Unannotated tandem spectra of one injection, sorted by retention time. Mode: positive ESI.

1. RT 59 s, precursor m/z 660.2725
very strong [>50%]: [246.1336]
medium [5-20%]: [97.0289 115.0390 200.1286 211.0599 218.1391 228.1234 247.1380 264.1472 379.1832 396.1831]
weak [<5%]: [85.0293 133.0530 152.0602 201.1354 210.1169 226.1205 265.0927]

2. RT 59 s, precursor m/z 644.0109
very strong [>50%]: [641.3356]
strong [20-50%]: [155.0849 232.1151 642.3458]
medium [5-20%]: [97.0280 136.0611 188.1139 189.0894 229.0035 256.1541 269.1736 325.1409 376.1436 451.1155 480.2543 486.2272 489.7098 644.0172]

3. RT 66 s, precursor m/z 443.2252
very strong [>50%]: [141.1017 226.1180 315.1635 440.2272]
strong [20-50%]: [86.0981 110.0703 112.0540 127.0877 129.1030 147.0784 155.0798 169.1359 217.1127 218.1193 244.1265 245.1160 255.1422 441.2357]

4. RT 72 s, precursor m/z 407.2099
very strong [>50%]: [84.0847 86.0961 88.0418 110.0720 127.0518 142.0865 155.0835 172.0817 187.1092 244.1622 301.1851 359.2041]
strong [20-50%]: [106.0498 126.0533 217.0786 224.1088 306.1635 396.2254]

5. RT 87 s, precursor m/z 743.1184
very strong [>50%]: [622.0304]
strong [20-50%]: [105.0719 122.0970]
medium [5-20%]: [623.0264]
weak [<5%]: [192.1141 244.1339 268.1408 283.9976 306.1446 331.9488 352.0503 365.0357 381.1718 427.0302 498.2464 535.7203 624.0357 741.2978]

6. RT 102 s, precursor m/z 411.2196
very strong [>50%]: [127.0873 155.0821]
strong [20-50%]: [177.0324 213.1207 222.1275 234.1121 255.1415 260.0802 262.1030 315.1163 339.1689 340.1926 363.1668]
medium [5-20%]: [86.0614 129.1001 171.0800 173.1295 209.1510]

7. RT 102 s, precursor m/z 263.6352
very strong [>50%]: [84.0474 110.0725 227.1146]
strong [20-50%]: [86.0992]
medium [5-20%]: [129.1060 144.0829 157.1382 166.0627 167.9735 181.1062 188.1133 193.0416 197.1233 209.1055 216.0158 216.1386 218.0851 224.1049]

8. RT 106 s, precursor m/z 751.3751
very strong [>50%]: [751.3753]
strong [20-50%]: [283.1085]
medium [5-20%]: [155.0828 241.0914 244.1655 273.1567 280.1345 283.1532 419.8397 423.2010 451.1967 495.2001 509.2219 521.0209 539.9984 622.0314 646.1175 666.1393]

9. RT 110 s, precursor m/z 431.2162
very strong [>50%]: [127.0862 155.0826 187.1082 217.1195 234.1116 280.1166]
strong [20-50%]: [86.0983 129.1030 235.1201 250.1532 252.1263 262.1044 281.1215]
medium [5-20%]: [112.0897 131.0561 141.1025 225.1035 421.7193]

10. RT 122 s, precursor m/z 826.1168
very strong [>50%]: [622.0294]
strong [20-50%]: [188.0719]
medium [5-20%]: [189.0723 205.0976 623.0283]
weak [<5%]: [138.0544 146.0581 154.0557 190.0703 206.1052 243.1164 280.1214 281.1187 336.1729 415.9684 477.9868 540.0052 544.1927]

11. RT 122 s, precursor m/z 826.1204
very strong [>50%]: [622.0284]
strong [20-50%]: [188.0718]
medium [5-20%]: [189.0764 205.0984 623.0302]
weak [<5%]: [206.1035 280.1170 415.9747 558.0048 621.9252 625.0439 809.4792]

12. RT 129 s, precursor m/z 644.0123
very strong [>50%]: [644.0146]
medium [5-20%]: [98.0346 143.1173 169.0928 260.1252 301.1599 353.1422 358.9138 388.2068 388.6855 394.1860 403.1575 422.6577 453.2286 498.2869 539.8939 583.3087 641.3186]

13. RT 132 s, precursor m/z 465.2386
very strong [>50%]: [86.0606 86.0956 101.0711 129.0675 129.1032 143.0850 186.1218 200.1018 356.1884]
strong [20-50%]: [146.0946 147.0793 188.0704 228.1032 257.1276 268.1698 333.1863 342.2145 395.2029]

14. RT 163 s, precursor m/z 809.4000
very strong [>50%]: [183.1495 211.1463 415.2302 809.3992]
strong [20-50%]: [86.0966 416.2391]
medium [5-20%]: [159.0955 184.1561 259.0969 263.1397 400.2314 484.2483 488.2263 599.2874 624.3317 658.3346 806.3833 806.4598]

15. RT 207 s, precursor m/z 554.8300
very strong [>50%]: [86.0994 120.0817 183.1506 231.1738 424.2356]
strong [20-50%]: [129.1038 219.1502 227.1023 228.1245 321.1915 376.1415 383.2040 383.7345 401.8723 408.2065 499.9892 544.2164 551.1032]

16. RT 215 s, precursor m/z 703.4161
very strong [>50%]: [86.0975]
strong [20-50%]: [110.0721 211.1437]
medium [5-20%]: [136.0820 203.1309 216.1176 249.1745 277.1572 294.8186 324.2245 345.1572 351.9562 390.2482 392.1987 412.2737 458.0681 549.2960 644.0103]

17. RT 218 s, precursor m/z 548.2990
very strong [>50%]: [136.0749 165.0560 182.0832 339.2082]
strong [20-50%]: [86.0986 120.0760 201.1039 211.1438 340.2134 342.1860 347.1682 410.2341 541.2856]
medium [5-20%]: [147.0477 183.1504 221.1335 297.1615 496.2590]

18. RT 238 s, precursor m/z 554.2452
very strong [>50%]: [554.2455]
medium [5-20%]: [518.2203 536.2325 537.2391]
weak [<5%]: [87.0607 136.0699 184.0740 318.1020 337.1018 342.0554 372.9375 404.2679 443.4321 471.5365 489.0877 497.2497 512.2001 538.2365]

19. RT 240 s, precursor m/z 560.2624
very strong [>50%]: [560.2642]
weak [<5%]: [106.0758 142.0750 324.1144 342.9213 367.2111 464.2576 478.2094 516.2028 516.2311 519.2247 526.2520 539.2491 553.2449 554.2435 555.2560 557.2584 558.2388]

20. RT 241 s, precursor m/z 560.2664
very strong [>50%]: [560.2654]
medium [5-20%]: [237.1701 267.9051 322.0368 328.9634 330.1681 333.1779 356.0462 356.0644 453.0216 459.6561 479.0964 540.2305 541.2347 541.7568]
weak [<5%]: [186.1317 414.5054 468.1893]

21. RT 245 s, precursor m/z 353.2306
very strong [>50%]: [353.2306]
medium [5-20%]: [79.0347 109.1058 126.1037 140.0703 151.1102 152.0583 159.1219 171.0299 187.1526 199.1444 207.0171 207.0657 211.1471 242.9211 247.9289 287.1247 292.9533]

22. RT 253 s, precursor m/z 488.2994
very strong [>50%]: [488.2965]
strong [20-50%]: [413.2654]
medium [5-20%]: [82.9453 101.0738 273.2130 315.2753 376.7857 378.2523 406.1273 414.2711 415.0069 470.2502 470.2915]
weak [<5%]: [216.1233 289.1131 302.8846 324.1635 384.9342]

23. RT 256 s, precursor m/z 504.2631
very strong [>50%]: [504.2631]
medium [5-20%]: [99.9901 217.0456 486.2545]
weak [<5%]: [129.0214 161.1358 206.9250 214.1297 234.9990 254.9053 256.8660 321.9675 381.1581 423.2414 441.2576 451.2123 463.2538 488.2542]

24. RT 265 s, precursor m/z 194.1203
very strong [>50%]: [107.0501 135.0454]
strong [20-50%]: [188.9232]
medium [5-20%]: [124.1162 136.0383 154.9317 167.9192 172.9588 194.1222]
weak [<5%]: [131.9216]

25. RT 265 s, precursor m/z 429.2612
very strong [>50%]: [101.0591 120.0862 123.1156 150.1107 172.9385 201.1670 225.1559 226.1269 226.9550 244.9070 274.0996 336.2420 345.1386 353.9367 354.2514 362.8858 368.1440 375.2065]

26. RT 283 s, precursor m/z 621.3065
very strong [>50%]: [477.9905 540.0075]
strong [20-50%]: [393.9665 455.9846 475.9944 558.0162]
medium [5-20%]: [125.9920 289.9438 292.9264 331.9607 351.9575 353.9517 373.9670 413.9771 415.9732 457.9857 541.0079 602.0242]

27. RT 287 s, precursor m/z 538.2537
very strong [>50%]: [538.2511]
strong [20-50%]: [184.0751 502.2266]
medium [5-20%]: [125.0002 520.2359 521.2444]
weak [<5%]: [104.1047 128.9573 241.0963 248.8810 284.7328 328.8942 345.0395 345.1124 381.9865 392.8335 414.8549 478.2461]

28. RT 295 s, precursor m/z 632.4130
very strong [>50%]: [355.2651]
strong [20-50%]: [356.2672 431.2746 465.2521]
medium [5-20%]: [245.1539 337.2546 373.2746 374.2762 447.2443 448.2473 466.2578 483.2671]
weak [<5%]: [357.2701 410.7633 428.7692 429.2301 432.2807 484.2661]

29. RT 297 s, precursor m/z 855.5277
very strong [>50%]: [855.5318]
strong [20-50%]: [447.2446]
medium [5-20%]: [129.1044 355.2541 373.2789 414.3141 431.2573 432.2798 432.3047 451.2565 453.2632 465.2494 483.2740 485.2740 568.3274 633.8746]
weak [<5%]: [449.2551 776.4317]

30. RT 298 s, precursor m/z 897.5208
very strong [>50%]: [489.2357]
strong [20-50%]: [490.2423 491.2337]
medium [5-20%]: [431.2800 449.2873 453.2634 488.2626 494.2832]
weak [<5%]: [91.0568 352.8504 425.1326 456.9886 492.2317 524.8258 610.3757 680.3649 855.5099 861.5439]

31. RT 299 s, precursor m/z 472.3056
very strong [>50%]: [431.2750 472.3021]
strong [20-50%]: [355.2678 432.2776]
medium [5-20%]: [132.0878 264.2122 288.2077 326.6694 356.2703 403.0566 417.2388 419.2343 420.2296 435.2435 447.2439 450.2838 454.2957 465.2642]

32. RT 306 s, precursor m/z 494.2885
very strong [>50%]: [494.2865]
medium [5-20%]: [90.9791 120.0863 139.1173 293.1710 300.0679 313.1309 323.8182 352.2150 375.2495 381.3275 429.2296 431.2467 447.2404 451.2669 465.2621 468.7345 492.2512]

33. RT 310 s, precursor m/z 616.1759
very strong [>50%]: [539.9994 557.1639 558.1663 616.1747]
strong [20-50%]: [194.8788 245.9465 269.9248 272.8864 288.9304 334.9378 351.9762 413.9759 455.9920 475.2121 497.2716 499.2873 519.7964 558.0388]

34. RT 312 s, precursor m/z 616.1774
very strong [>50%]: [557.1646 616.1786]
strong [20-50%]: [558.1617]
medium [5-20%]: [90.9755 93.0451 136.9134 158.9662 289.9445 307.2717 331.8533 344.2570 363.9980 393.9744 434.7347 442.7531 540.0060 613.3096 614.1755]

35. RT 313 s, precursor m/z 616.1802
very strong [>50%]: [616.1746]
strong [20-50%]: [557.1595]
medium [5-20%]: [213.8609 284.9119 310.0217 336.9425 351.9594 354.2243 358.9356 412.0001 441.7993 475.9886 477.9992 524.7516 540.0347 558.1633 601.2021 614.1670]

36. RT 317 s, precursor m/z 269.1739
very strong [>50%]: [186.2211]
strong [20-50%]: [105.0120]
medium [5-20%]: [86.0631 96.0532 110.0704 114.9860 139.9949 158.1813 185.2089 187.2242 188.9190 203.0975 204.9473 247.0423 248.8854 252.9123]

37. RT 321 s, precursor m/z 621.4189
very strong [>50%]: [540.0062]
strong [20-50%]: [393.9687 475.9962 477.9893 558.0153]
medium [5-20%]: [269.9371 287.9474 331.9523 395.9668 413.9757 415.9762 455.9890 478.9827 621.4254]
weak [<5%]: [289.9438 291.9438 329.9532 541.0069]

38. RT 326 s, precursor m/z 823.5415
very strong [>50%]: [823.5349]
strong [20-50%]: [431.2773 805.5278]
medium [5-20%]: [429.2611 432.2729 437.2630 449.2581 467.2626 806.5330]
weak [<5%]: [91.0563 100.0785 153.0263 381.2184 395.2309 405.2115 414.2336 415.2803 787.5310]

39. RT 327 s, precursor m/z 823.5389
very strong [>50%]: [823.5344]
strong [20-50%]: [449.2596]
medium [5-20%]: [413.2427 415.2826 431.2513 437.2667 467.2631 806.5410]
weak [<5%]: [139.0529 215.1295 261.1962 430.2731 432.2593 437.1989 544.3331 617.2834 805.5216 821.5399]

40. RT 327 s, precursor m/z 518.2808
very strong [>50%]: [431.2502 449.2608 467.2690]
strong [20-50%]: [395.2288 413.2370 432.2473 450.2573 468.2736]
medium [5-20%]: [124.9993 139.0464 184.0732 393.2294 414.2377 416.2457 452.8408 478.2617 495.2735 496.2664]

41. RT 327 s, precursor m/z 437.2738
very strong [>50%]: [83.0842 114.9208 121.1029 142.1613 161.1337 206.1071 211.0652 227.1764 255.0129 260.8422 279.8474 309.0576 339.2025 359.2936 376.2887 377.1799 377.8417]
strong [20-50%]: [164.9145]

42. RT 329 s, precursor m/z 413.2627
very strong [>50%]: [413.2662]
medium [5-20%]: [95.0851 107.0872 109.0636 121.1037 133.1005 135.1205 147.1163 166.9987 198.9015 211.9857 243.1046 249.1872 295.8938 297.3095 316.8500 357.2845 411.1814]

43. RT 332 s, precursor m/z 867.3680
very strong [>50%]: [453.1714]
strong [20-50%]: [454.1748]
medium [5-20%]: [135.0028 437.1947 455.1678]
weak [<5%]: [86.0985 163.1447 177.0526 198.0863 212.1130 231.0549 250.1135 262.9247 388.8542 456.1642 457.1806 634.1793 690.2844]

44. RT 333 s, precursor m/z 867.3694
very strong [>50%]: [453.1683]
strong [20-50%]: [454.1707]
medium [5-20%]: [437.1876 455.1653]
weak [<5%]: [434.8962 449.1627 459.1838 500.7611 515.4352 526.2589 549.6392 556.2498 663.8693 697.4073 745.3964 774.2833 781.4431 851.9208]

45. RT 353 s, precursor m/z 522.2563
very strong [>50%]: [184.0752]
medium [5-20%]: [125.0006 128.9533 132.9858 167.9849 189.1326 241.1889 262.9186 318.8541 331.2194 340.9579 427.2011 430.2126 432.2458 450.2548 489.2052 519.8219 522.2598]

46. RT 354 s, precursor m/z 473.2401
very strong [>50%]: [80.9482 431.2499 437.2613]
strong [20-50%]: [82.9451 415.2826 449.2615 467.2792]
medium [5-20%]: [240.1011 319.2032 337.2734 368.1581 382.7117 395.2267 413.2371 419.0598 423.7380 432.2548 450.7679]

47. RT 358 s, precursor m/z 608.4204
very strong [>50%]: [357.2798]
strong [20-50%]: [449.2595]
medium [5-20%]: [339.2697 358.2838 359.2841 431.2495 432.2602 450.2610 467.2690 468.2758]
weak [<5%]: [229.1986 247.1707 261.1848 275.2035 321.2571 403.2686 412.2764 608.4147]

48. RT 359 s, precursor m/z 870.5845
very strong [>50%]: [337.2741 478.2933]
strong [20-50%]: [338.2782]
medium [5-20%]: [306.2778 460.2857 461.2871 475.2408 479.2962]
weak [<5%]: [155.0117 263.2357 417.2438 437.2611 473.2368 474.2399 480.3045 639.3629 639.8632 670.3757]

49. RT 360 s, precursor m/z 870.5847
very strong [>50%]: [337.2735 478.2920]
strong [20-50%]: [338.2769 460.2856 479.2966]
medium [5-20%]: [306.2802 417.2366 461.2864 473.2397 475.2419]
weak [<5%]: [142.0261 155.0141 173.0232 339.2828 437.2690 462.2877 474.2442 480.2909]

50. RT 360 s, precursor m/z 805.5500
very strong [>50%]: [415.2826]
strong [20-50%]: [416.2857]
medium [5-20%]: [413.2670 433.2933]
weak [<5%]: [357.2780 358.2803 414.2702 417.2894 434.2965]

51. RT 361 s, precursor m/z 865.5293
very strong [>50%]: [473.2430]
strong [20-50%]: [337.2784 460.2853 474.2426 475.2425 475.7963 478.2887]
medium [5-20%]: [80.9484 82.9439 136.0824 338.2805 437.2532 438.2754 476.2415 476.2976 521.7223 670.9089 823.5488]

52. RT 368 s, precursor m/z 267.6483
very strong [>50%]: [184.0766]
strong [20-50%]: [100.1127 102.1319 112.9922 180.9588 181.0272 186.2270 188.9639 195.1291 196.0709 215.1807 232.0895 244.0316 254.9386]
medium [5-20%]: [113.9406 123.1091 167.0101 192.9294]

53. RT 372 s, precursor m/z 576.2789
very strong [>50%]: [459.2492]
strong [20-50%]: [104.1090 313.2761 460.2491 518.3267]
medium [5-20%]: [86.0989 90.9816 105.1128 122.0530 146.9832 148.9872 192.0240 264.1346 335.7848 366.1812 371.3935 438.2575 478.2791]

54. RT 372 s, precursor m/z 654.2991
very strong [>50%]: [459.2534]
strong [20-50%]: [104.1067 460.2484 518.3209]
medium [5-20%]: [90.9773 105.1106 144.0692 144.0843 146.9798 242.1953 259.8899 276.1357 313.2765 325.0440 461.2607 513.1625 519.3294 652.3673]

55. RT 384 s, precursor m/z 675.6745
very strong [>50%]: [200.9530]
medium [5-20%]: [86.0953 90.9778 97.0966 148.9329 156.9884 167.0711 200.9825 249.1814 254.2851 269.2689 321.1423 336.1345 337.1337 339.1650 542.3337 605.1713 673.3182]

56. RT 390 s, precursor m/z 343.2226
very strong [>50%]: [343.2244]
medium [5-20%]: [123.1191 124.0221 129.1099 133.1008 159.0841 184.8886 265.2888 282.1604 296.7666 303.2292]
weak [<5%]: [101.1158 299.2748]

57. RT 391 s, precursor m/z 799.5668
very strong [>50%]: [184.0762]
strong [20-50%]: [200.9520 355.2616 373.2799]
medium [5-20%]: [90.9813 158.9581 174.9550 185.0818 224.1682 245.1471 314.1665 321.1435 322.8821 357.2757 462.9184 530.8708 634.9661 658.0239]

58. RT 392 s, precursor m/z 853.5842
very strong [>50%]: [853.5830]
strong [20-50%]: [158.9635 446.9046 794.6022]
medium [5-20%]: [82.9499 90.9809 184.0766 200.9530 204.0889 226.9541 317.0135 320.8548 380.8272 413.8641 444.8125 481.8367 672.6191 791.3278]

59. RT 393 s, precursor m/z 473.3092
very strong [>50%]: [473.3094]
medium [5-20%]: [158.9126 171.1157 183.9119 200.0202 200.9539 227.2071 227.2407 267.1015 268.8321 271.1201 336.9130 339.1469 354.2275 373.2712 416.3141 417.3177]
weak [<5%]: [470.3699]

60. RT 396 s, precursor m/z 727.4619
very strong [>50%]: [727.4607]
medium [5-20%]: [90.9782 146.9838 184.0756 226.9606 319.1842 320.8650 417.2474 532.4798 542.4855 543.0821 590.3052 635.2895 642.3455 666.4912 673.2468 685.4493 724.4695]

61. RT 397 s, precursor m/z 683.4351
very strong [>50%]: [683.4374]
medium [5-20%]: [200.9527 236.9025 247.0898 380.2109 547.3535 551.3051 566.3037 599.8897]
weak [<5%]: [121.1036 174.9524 264.9301 273.0044 274.8945 409.2030 412.7773 453.7555 618.2164]

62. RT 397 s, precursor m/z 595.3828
very strong [>50%]: [595.3799]
medium [5-20%]: [123.0824 158.9665 171.0637 173.0435 199.0953 200.9617 213.0518 215.0945 226.9512 252.8760 265.2820 280.0864 308.7163 385.1913 509.2709 535.3070 574.0310]

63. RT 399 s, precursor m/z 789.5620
very strong [>50%]: [789.5631]
strong [20-50%]: [184.0749]
medium [5-20%]: [185.0753 200.9504 226.9499 242.9493 254.8876 310.9311 415.2816 463.2653]
weak [<5%]: [183.8101 322.8738 362.9285 378.9095 397.2722 455.0716 672.7731 691.1523]

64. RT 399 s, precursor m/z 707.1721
very strong [>50%]: [184.0747 707.1644]
medium [5-20%]: [185.0766 200.9522 226.9499 287.0778 442.7212 505.2531]
weak [<5%]: [86.0979 138.1022 236.2351 300.8521 318.9434 336.9373 458.8255 465.1679 504.1256 605.2818]

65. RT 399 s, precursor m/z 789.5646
very strong [>50%]: [789.5651]
strong [20-50%]: [184.0761]
medium [5-20%]: [158.9660 310.9211 378.9109 415.2869 606.1171 663.7874]
weak [<5%]: [159.1192 242.9382 255.9170 416.1981 416.2908 441.2512 453.2522 456.7251 509.1352 606.6155]

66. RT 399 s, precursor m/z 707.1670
very strong [>50%]: [184.0748]
strong [20-50%]: [707.1725]
medium [5-20%]: [125.0017 185.0770 200.9495 226.9463]
weak [<5%]: [105.1105 138.0550 271.1173 275.1015 378.9144 387.8108 404.9115 546.7739 569.2814 664.9984 704.7019 705.4787]

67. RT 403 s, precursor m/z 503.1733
very strong [>50%]: [184.8907]
strong [20-50%]: [90.9782]
medium [5-20%]: [80.9472 128.9545 185.8877 186.8899 186.9133 187.1468 252.8740 253.8787 254.9016 283.2615 300.2459 308.2974 437.2188 437.2603 501.3232 501.3833]

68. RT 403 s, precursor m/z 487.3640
very strong [>50%]: [90.9769 228.2314 241.1552 249.1122 255.2404 342.2184]
strong [20-50%]: [102.0897 158.9676 164.9192 173.1160 177.9983 225.9728 226.9493 234.0823 306.0118 345.2377 403.0909 484.3989]

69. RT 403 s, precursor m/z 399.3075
very strong [>50%]: [399.3054]
strong [20-50%]: [298.2678]
medium [5-20%]: [146.0261 252.2677 299.2794 301.1099 357.2779 397.2948]
weak [<5%]: [184.0701 289.0680 397.2510]

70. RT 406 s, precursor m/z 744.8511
very strong [>50%]: [200.9534]
strong [20-50%]: [184.0757 336.9268]
medium [5-20%]: [83.0603 86.0951 90.9758 128.9547 156.9873 334.8839 362.8459 404.9082 406.8868 416.9505 457.2976 467.2152 520.7629 528.2037 657.1442]

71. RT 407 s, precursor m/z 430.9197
very strong [>50%]: [90.9769 158.9646]
strong [20-50%]: [226.9549]
medium [5-20%]: [85.1029 118.0847 161.1317 162.0673 169.0244 181.0985 184.8916 251.0941 252.8756 261.1843 312.3094 353.2846 428.3051 429.2775 429.3222]

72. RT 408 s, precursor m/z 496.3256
very strong [>50%]: [90.9769 158.9642 496.3329]
strong [20-50%]: [104.1080 226.9513 493.2248]
medium [5-20%]: [176.9946 184.0718 214.2418 226.8903 247.1302 343.2213 347.7963 393.2137 398.2750 429.2856 494.3193 494.3754]

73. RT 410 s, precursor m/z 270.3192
very strong [>50%]: [270.3177]
strong [20-50%]: [186.2219]
medium [5-20%]: [102.1263]
weak [<5%]: [85.1029 121.0683 124.0872 159.1037 160.0886 185.0857 185.8885 187.0964 187.2283 254.2391]

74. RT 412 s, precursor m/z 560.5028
very strong [>50%]: [560.5046]
medium [5-20%]: [90.9791 132.9833 158.9642 175.1274 176.9966 205.1438 250.0659 252.8555 282.2815 284.2788 438.2856 491.3694 516.3245 525.3580 526.3568 557.4980 558.3306]

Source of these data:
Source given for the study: multiple bacteria species
MS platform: maXis
Time: 72 h anaerobic incubation
Material: bacterial culture
Medium: fecal culture medium with bile salts
Method: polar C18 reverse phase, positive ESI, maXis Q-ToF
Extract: methanol
Strain: Clostridium sp. MSTE9
Project: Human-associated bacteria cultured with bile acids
